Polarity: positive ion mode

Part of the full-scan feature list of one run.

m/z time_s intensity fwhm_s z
137.985 538 1.4e1 6 -
126.967 538 1.2e1 3 -
131.976 538 8.9e0 3 -
286.904 538 4.1e0 4 -
143.958 539 2.0e1 5 -
306.898 539 4.1e0 5 -
182.980 539 3.0e1 5 -
137.980 540 1.2e1 4 -
101.072 542 1.1e1 7 -
128.956 542 7.6e1 5 -
111.519 542 2.5e1 8 -
111.979 543 3.4e1 6 -
140.999 543 1.5e1 6 -
102.087 544 7.1e0 5 -
100.954 544 5.1e0 4 -
405.205 544 9.1e0 3 -
156.973 545 1.8e1 6 -
141.965 545 8.9e1 4 -
169.980 546 3.1e1 6 -
114.969 546 2.1e1 5 -
105.069 546 5.2e1 3 -
267.123 547 3.3e1 4 -
404.188 547 2.5e1 4 -
101.013 547 4.1e0 7 -
112.514 549 1.2e1 3 -
149.021 549 3.1e0 7 -
139.988 549 4.3e1 6 -
199.996 549 1.4e1 5 -
126.965 549 9.0e0 5 -
102.090 550 9.1e0 5 -
388.179 550 8.3e1 5 -
100.506 550 3.6e1 14 -
106.070 550 6.1e0 3 -
110.021 551 3.8e1 4 -
112.962 551 1.9e1 7 -
114.071 551 8.1e0 4 -
100.010 551 1.2e1 4 -
171.143 552 7.1e0 6 -
182.986 553 3.1e1 6 -
110.518 553 8.1e0 4 -
223.980 553 4.1e0 4 -
112.524 553 1.5e1 4 -
102.093 554 3.0e0 5 -
127.965 557 1.0e1 3 -
149.041 557 4.1e0 5 -
111.519 557 2.3e1 10 -
159.974 557 1.9e1 6 -
124.950 557 7.1e0 4 -
149.949 559 1.3e1 5 -
154.992 559 3.6e1 4 -
129.949 560 4.1e0 3 -
303.881 560 1.5e1 5 -
112.016 561 8.1e1 22 -
126.957 562 1.1e1 4 -
182.983 562 3.4e1 4 -
133.926 562 3.0e0 4 -
176.971 563 1.0e1 5 -
131.963 563 7.1e0 6 -
303.871 564 1.5e1 3 -
113.965 565 9.0e1 36 1
159.988 565 1.2e1 3 -
154.989 566 3.3e1 5 -
185.986 566 5.1e0 6 -
275.895 566 1.1e1 4 -
102.036 566 5.5e0 5 -
163.982 567 6.1e0 3 -
139.991 567 4.2e1 15 -
183.968 567 5.1e0 5 -
100.506 568 3.4e1 20 -
141.961 569 8.4e1 4 -
110.518 569 5.1e0 8 -
111.521 570 2.5e1 8 -
117.953 570 1.1e1 4 -
125.988 570 5.3e0 4 -
115.962 571 2.7e1 10 -
153.016 571 4.1e0 7 -
110.018 572 5.0e1 39 -
112.014 573 9.2e1 6 -
143.961 573 2.4e1 4 -
149.942 574 7.1e0 5 -
102.091 574 5.1e0 4 -
141.962 576 8.7e1 5 -
113.013 576 2.2e1 7 -
114.019 576 4.5e0 7 -
139.987 576 4.5e1 5 -
111.980 576 3.3e1 6 -
171.993 576 2.2e1 5 -
130.966 577 7.7e1 6 -
110.017 578 4.2e1 3 -
112.961 578 2.0e1 10 -
100.009 578 9.1e0 4 -
110.515 578 7.8e0 7 -
114.973 579 1.2e1 3 -
147.964 580 7.1e0 4 -
139.990 581 4.6e1 12 -
186.964 581 7.4e1 12 -
243.884 581 1.2e1 4 -
236.934 581 6.9e0 8 -
164.004 581 5.1e0 4 -
169.985 582 3.1e1 8 -
